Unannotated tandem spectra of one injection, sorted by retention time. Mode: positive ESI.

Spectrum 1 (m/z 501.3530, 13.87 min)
>70% | 295.1751,501.3533
30-70% | 135.0757,167.0553,295.1847
10-30% | 89.0620,131.0855,136.1182,266.1199,457.2445

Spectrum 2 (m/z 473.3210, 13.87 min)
>70% | 107.0709,226.9520,323.1205,348.3185
30-70% | 209.0757,331.1491,446.2195

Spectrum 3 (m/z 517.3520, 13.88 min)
>70% | 299.1942,344.7429
30-70% | 322.2453

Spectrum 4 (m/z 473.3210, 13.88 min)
>70% | 165.1310,446.2460
30-70% | 126.9728,216.1525,265.1588,302.2325,306.1196,331.1553,418.2508,455.2870

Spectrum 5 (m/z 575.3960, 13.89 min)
>70% | 575.4039
10-30% | 165.1327
<10% | 71.0784,151.0903,276.9870,383.2165,475.3872,530.4390,558.2957,564.6079

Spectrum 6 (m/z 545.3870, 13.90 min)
>70% | 161.0943,384.1383,495.3152
30-70% | 417.2850

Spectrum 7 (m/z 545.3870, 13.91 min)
>70% | 453.2619
30-70% | 291.1184,377.2098,447.3818
10-30% | 165.9721,329.1709,506.2963,517.3013,528.4806

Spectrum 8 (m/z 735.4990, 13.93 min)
>70% | 577.5189,689.5047,690.5139
30-70% | 451.3486,507.4203,637.4301,654.9265,691.6464,721.4708

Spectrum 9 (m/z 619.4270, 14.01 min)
>70% | 259.1910,444.4499
30-70% | 447.6714,557.1594

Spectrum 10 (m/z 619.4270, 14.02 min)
>70% | 619.4274
30-70% | 537.9503
10-30% | 455.2903

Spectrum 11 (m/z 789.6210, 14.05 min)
>70% | 789.6203
<10% | 332.1314,548.3292,591.3486,641.4366

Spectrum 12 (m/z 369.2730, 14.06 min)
>70% | 369.2764
30-70% | 123.0412,313.2028,329.2056
10-30% | 185.0129,187.1097,189.0908,263.1562,264.1644,274.0360

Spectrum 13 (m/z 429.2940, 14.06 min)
>70% | 93.0733,139.1176,241.0653,253.0693,384.1807,421.1406
30-70% | 176.1395,181.1593,234.9917,360.9109

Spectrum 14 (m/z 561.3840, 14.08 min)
>70% | 292.2396,343.9167,439.8042
30-70% | 155.0496

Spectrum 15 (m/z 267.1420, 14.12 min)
>70% | 98.9862
10-30% | 80.9748,175.1297
<10% | 62.9627,212.1392,253.1525

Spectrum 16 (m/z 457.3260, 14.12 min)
>70% | 111.0452,135.0789,261.1176,315.1682

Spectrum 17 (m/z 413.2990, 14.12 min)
>70% | 96.0332
30-70% | 217.1004,257.2739,291.1116,305.1840,373.1343,396.1768

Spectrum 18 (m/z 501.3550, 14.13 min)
>70% | 277.1666,295.1735
30-70% | 117.1004,327.2208
10-30% | 243.1724,295.1885,438.3402,456.2460

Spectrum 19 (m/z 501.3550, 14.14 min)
>70% | 295.1705
30-70% | 133.1057,135.0793
10-30% | 105.0706,181.0738,277.1629,296.1865,315.1608,483.2882

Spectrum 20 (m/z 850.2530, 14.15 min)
>70% | 355.0714,371.1040
30-70% | 429.0901,445.1334
10-30% | 281.0541,297.0846,341.0155,356.0840,372.1153,445.1157

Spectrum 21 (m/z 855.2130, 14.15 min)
>70% | 855.2065
<10% | 200.2429,357.0627,374.0966,374.1126,415.4336,503.4540,615.5940,773.0321,827.5646

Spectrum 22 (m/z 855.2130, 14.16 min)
>70% | 855.2093
<10% | 221.0900,267.0045,281.0505,357.0704,393.1054,449.1231,449.1525,449.3706,812.9962

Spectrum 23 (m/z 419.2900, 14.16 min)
>70% | 149.0251
10-30% | 86.9140,401.9953
<10% | 94.9514,135.1199,150.0229,361.1602,400.9938

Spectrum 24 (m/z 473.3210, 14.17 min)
>70% | 311.1140,319.2983,390.9644,447.2687

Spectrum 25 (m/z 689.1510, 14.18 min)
>70% | 689.1542
<10% | 201.7657,226.0841,283.2962,285.0729,356.0706,395.2398,431.1000,432.0895,662.4470

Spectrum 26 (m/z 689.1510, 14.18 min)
>70% | 689.1584
<10% | 292.3060,343.0377,358.0627,430.0797,432.0901,505.3299,644.4559,648.5550,662.4000

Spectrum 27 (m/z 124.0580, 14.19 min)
>70% | 107.0632
30-70% | 80.0552,83.0569,83.0641
10-30% | 80.0505,81.0443,81.0556,84.0638

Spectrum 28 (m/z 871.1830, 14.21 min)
>70% | 871.1891
10-30% | 789.9413
<10% | 186.1229,511.6201,806.5131,808.7016,826.5938

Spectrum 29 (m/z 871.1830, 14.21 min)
>70% | 871.1769
<10% | 179.1047,323.0428,331.1128,768.5352,813.5145,829.9506,831.9243

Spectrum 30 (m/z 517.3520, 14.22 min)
>70% | 456.3179
30-70% | 135.0828,281.0579,517.3502

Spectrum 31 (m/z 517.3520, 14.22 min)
>70% | 309.0847,341.0247,394.1785
30-70% | 281.0435,363.1685,400.2187,515.4788

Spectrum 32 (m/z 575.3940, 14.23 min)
>70% | 259.0812,501.4004

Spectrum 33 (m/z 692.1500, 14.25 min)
>70% | 604.8662,659.3607,664.4276
30-70% | 286.0413,437.0880,619.4231,625.3251,633.1384

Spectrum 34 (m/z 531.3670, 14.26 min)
>70% | 531.3687
30-70% | 149.0951,239.0299
10-30% | 247.1531,289.1733,387.2360,469.2647

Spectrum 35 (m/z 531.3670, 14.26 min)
>70% | 531.3693
30-70% | 471.4117,504.2599
10-30% | 191.9372,318.2137,337.1474,379.1378,474.7583

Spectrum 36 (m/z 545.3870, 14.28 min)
>70% | 107.0694,125.0600,379.9397,528.3539
30-70% | 427.2913

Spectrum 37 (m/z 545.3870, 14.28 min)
>70% | 261.1596,285.1957,500.2825,500.4455
30-70% | 227.1769,351.1911

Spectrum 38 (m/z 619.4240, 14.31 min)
>70% | 373.1626
30-70% | 100.0831,535.3467,549.1680

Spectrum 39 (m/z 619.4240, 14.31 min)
>70% | 619.4186
10-30% | 280.2574,320.2310,493.7703

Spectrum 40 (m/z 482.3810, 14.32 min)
>70% | 441.3057
30-70% | 441.2919,442.3012
10-30% | 89.0586,133.0892,188.0188,283.1799,363.7855
<10% | 177.1121,393.2342

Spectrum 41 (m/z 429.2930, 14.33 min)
>70% | 273.1288,295.0913,329.2081,383.1538,384.2443,411.1615,429.2899
30-70% | 319.1724,412.2778

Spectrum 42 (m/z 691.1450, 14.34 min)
>70% | 436.0820,663.4321
30-70% | 213.1719,357.1889,586.3314,623.4117

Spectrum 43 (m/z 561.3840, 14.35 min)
>70% | 561.3894
10-30% | 109.1047,250.1156,290.0171,334.1820
<10% | 515.2836

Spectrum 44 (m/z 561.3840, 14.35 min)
>70% | 240.1454,263.1266,405.6625,439.8161,503.3337

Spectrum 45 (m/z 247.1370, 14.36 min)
>70% | 124.0863
30-70% | 124.0953,148.0851
10-30% | 125.1019,148.0979,165.1109,174.0634
<10% | 83.0658,107.0645,137.1139

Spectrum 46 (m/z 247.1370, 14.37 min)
>70% | 124.0857
10-30% | 77.0427,148.0900
<10% | 91.0534,125.0870,125.0951,142.0135,165.1344,207.0349,219.0544

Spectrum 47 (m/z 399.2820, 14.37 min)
>70% | 164.9246,190.0357,207.0674,268.3087,274.1122,313.1473
30-70% | 138.0252,391.6909

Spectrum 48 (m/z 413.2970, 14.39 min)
>70% | 227.0709,256.2665,373.2118
30-70% | 341.0659

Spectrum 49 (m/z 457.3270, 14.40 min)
>70% | 281.2578,390.2615
30-70% | 243.1024,400.3002,440.1902

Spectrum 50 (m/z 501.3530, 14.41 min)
>70% | 295.1795
30-70% | 228.9567,277.1662
10-30% | 133.0636,282.9865,293.1313,295.1573,417.2212,418.3094,491.9632

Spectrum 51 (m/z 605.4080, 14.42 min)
>70% | 133.0914,389.2680
30-70% | 132.9850,255.0610,539.2035,543.3972

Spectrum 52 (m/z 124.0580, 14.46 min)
>70% | 83.0636
10-30% | 107.0632
<10% | 107.0548,107.0733,108.0834,109.0741

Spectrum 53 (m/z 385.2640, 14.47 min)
>70% | 217.0871,281.1093
30-70% | 69.0433,170.9965,249.8428,257.1559,294.1757,327.1127

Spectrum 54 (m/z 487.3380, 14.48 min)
>70% | 276.1714,406.9819
30-70% | 406.2305,470.0628

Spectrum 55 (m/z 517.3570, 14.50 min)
>70% | 253.1954,281.0517,457.2351

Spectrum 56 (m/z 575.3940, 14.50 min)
>70% | 575.4026
10-30% | 187.0239,531.3033
<10% | 107.9665,548.2589

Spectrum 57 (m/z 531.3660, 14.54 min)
>70% | 531.3727
10-30% | 89.0564,107.9658
<10% | 231.0977,239.0379,302.2513,448.3126,450.2931,485.3570,515.2463

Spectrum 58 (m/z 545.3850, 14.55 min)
>70% | 345.1929
30-70% | 231.0517,231.0747,426.2990,517.2921
10-30% | 307.7120,335.8166,455.1913,462.9834

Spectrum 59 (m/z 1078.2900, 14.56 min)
>70% | 1078.2767
<10% | 661.4356,863.1487

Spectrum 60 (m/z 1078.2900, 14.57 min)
>70% | 1078.2808
<10% | 374.1083,539.4272,581.1318,621.3840,696.5765,722.9938,931.1372

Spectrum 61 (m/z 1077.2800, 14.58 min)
>70% | 1077.2734
10-30% | 993.1794
<10% | 284.0540,372.0994,447.1199,522.1254,574.4827,715.4814,899.1343,910.6114

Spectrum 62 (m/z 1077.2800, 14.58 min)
>70% | 1077.2806
<10% | 372.1087,374.0869,375.1071,431.0816,441.1192,519.1272,716.3590,784.9932,1035.9614

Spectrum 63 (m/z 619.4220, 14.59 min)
>70% | 364.9765,417.1323,559.4643,573.3305,575.3692,578.8896
30-70% | 177.0084

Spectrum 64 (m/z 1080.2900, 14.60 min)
>70% | 668.8938
30-70% | 446.1306,518.1050,756.6600,852.8595,1034.9105

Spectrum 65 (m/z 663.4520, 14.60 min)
>70% | 410.2925
30-70% | 301.1850,443.9416,446.2320,551.3336,647.4162

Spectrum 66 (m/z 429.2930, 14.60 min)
>70% | 105.0015,311.2920,342.0205,390.1867
30-70% | 89.0474,241.0509,260.0252,285.0674,386.2846,389.1398

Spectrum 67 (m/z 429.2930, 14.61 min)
>70% | 341.0227,344.1553,398.8305
30-70% | 133.0628,243.1370,261.1287,301.1077,326.9784

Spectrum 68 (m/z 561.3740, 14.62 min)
>70% | 487.2780
30-70% | 184.9741,263.0590,413.2155

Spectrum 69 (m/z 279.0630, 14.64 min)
>70% | 201.0474
<10% | 202.0500

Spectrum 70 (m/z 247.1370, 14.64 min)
>70% | 124.0898
10-30% | 148.0883,201.0543
<10% | 66.0346,107.0564,125.0885,149.1018,165.1207,207.0324,207.0440

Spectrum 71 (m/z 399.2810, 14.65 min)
>70% | 399.2758
30-70% | 192.1035,217.0943,219.0506,231.0604,273.0768,340.2403,341.0062

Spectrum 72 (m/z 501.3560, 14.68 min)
>70% | 281.0637
30-70% | 80.9494,133.0266,167.0512,295.1913,457.2657
10-30% | 147.0607,277.1544,295.1749,314.8473

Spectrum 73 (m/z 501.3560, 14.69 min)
>70% | 165.0371
30-70% | 161.0207,243.1701,281.0500,295.1656,314.0922,406.9478,409.2666,414.3449,422.0309

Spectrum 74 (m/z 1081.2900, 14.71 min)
>70% | 728.7147,836.4801,920.8865,1040.9462,1060.3885
30-70% | 1079.5085

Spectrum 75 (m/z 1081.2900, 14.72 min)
>70% | 1035.2841,1064.0491
30-70% | 180.0059,326.9951,405.3351

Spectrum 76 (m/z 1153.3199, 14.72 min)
>70% | 1153.3250
10-30% | 535.1958,761.1667,828.4582

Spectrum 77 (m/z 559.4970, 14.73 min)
>70% | 310.7510

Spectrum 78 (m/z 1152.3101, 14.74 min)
>70% | 373.0859,429.4588,671.0425

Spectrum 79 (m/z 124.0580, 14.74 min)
>70% | 83.0621
30-70% | 107.0600
10-30% | 80.0512

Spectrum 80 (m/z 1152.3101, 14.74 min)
>70% | 1152.3269
10-30% | 243.9365,371.0999,431.0797,483.3689,675.7295,790.9597,1117.2562

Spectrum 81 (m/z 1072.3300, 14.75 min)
>70% | 371.1047,445.1294
30-70% | 355.0755,503.1140
10-30% | 356.0813,372.1073,429.0818,429.0946,446.1311,1072.3208

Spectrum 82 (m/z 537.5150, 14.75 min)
>70% | 282.2788
30-70% | 283.2886,299.3052
10-30% | 271.2635,281.2935
<10% | 254.2414,281.3090,299.3230,300.3009,371.1632

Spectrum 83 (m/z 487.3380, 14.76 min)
>70% | 487.3308
10-30% | 134.9819,212.0686,281.7340,311.0548,345.1431,361.2365,407.1321,414.1861,436.7219

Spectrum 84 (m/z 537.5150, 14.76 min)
>70% | 282.2795
30-70% | 281.2983
10-30% | 282.2979,283.2782,299.3108,327.3452
<10% | 231.0985,284.2917,355.0775,520.5516

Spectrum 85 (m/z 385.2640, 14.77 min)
>70% | 136.0835
30-70% | 265.1334,273.0726,326.9688,344.0179

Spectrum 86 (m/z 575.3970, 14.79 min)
>70% | 461.0349
30-70% | 189.0547,257.0434,299.1883,301.0782,376.8733,423.1636,427.0382,548.0975

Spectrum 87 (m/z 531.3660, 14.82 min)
>70% | 488.3848
30-70% | 114.8988,217.0799,253.1423,299.1582,403.7895,524.1525

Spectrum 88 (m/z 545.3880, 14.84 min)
>70% | 360.2980,386.1133
30-70% | 89.0586,175.0390,291.3100,339.3861,363.1549,463.1949

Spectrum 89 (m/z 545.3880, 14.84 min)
>70% | 545.3848
30-70% | 283.2046,463.2137
10-30% | 304.2222,323.0938,446.1955,469.2184,501.2819

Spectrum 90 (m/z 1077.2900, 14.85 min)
>70% | 355.0761,493.0088,993.6846,1057.1488
30-70% | 430.0835,520.1623,694.5537,800.7411,925.7850,1058.4456

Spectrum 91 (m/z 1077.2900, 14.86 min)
>70% | 249.0703,373.0916,448.1284,508.0862,654.1412,741.2520,771.9257

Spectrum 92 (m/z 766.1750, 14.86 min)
>70% | 766.1789
<10% | 511.3328,726.0516

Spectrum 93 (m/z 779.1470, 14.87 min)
>70% | 779.1512
<10% | 207.1223,424.0781,439.9285,474.7564,523.9690,578.4428,696.9861,704.9235

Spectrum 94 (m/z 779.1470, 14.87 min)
>70% | 779.1540
<10% | 327.2406,694.0343,696.9457,739.6505

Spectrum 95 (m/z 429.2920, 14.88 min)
>70% | 247.1012
30-70% | 209.1108,213.1161,252.0888,293.1645,317.1404,331.1905,388.3150

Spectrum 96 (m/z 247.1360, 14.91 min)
>70% | 124.0880
30-70% | 124.0939
10-30% | 110.1006,207.0269,207.0349
<10% | 83.0679,148.0864,190.9961,191.0087,201.0413

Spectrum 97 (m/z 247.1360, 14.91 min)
>70% | 124.0880
10-30% | 165.1222,207.0284
<10% | 107.0674,125.0894,148.0809,148.0885,149.0874,165.1125,206.1082

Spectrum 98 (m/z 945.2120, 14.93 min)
>70% | 945.2005
<10% | 96.9365,223.8705,301.1374,471.1120,481.6583,563.3798,904.9429,904.9966,930.8984

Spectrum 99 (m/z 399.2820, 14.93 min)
>70% | 207.0471,399.2809
30-70% | 216.2326,225.1177,240.0910,254.0481,381.2943

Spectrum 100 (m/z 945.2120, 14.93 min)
>70% | 945.1991
<10% | 369.2358,510.9470,578.9429,618.4733,943.3900

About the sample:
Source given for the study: cover crops
Preparation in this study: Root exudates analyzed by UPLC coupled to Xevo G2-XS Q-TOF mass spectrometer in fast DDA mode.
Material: root exudate
Project: CoverCrop RootExudates LCMS/MS DDA
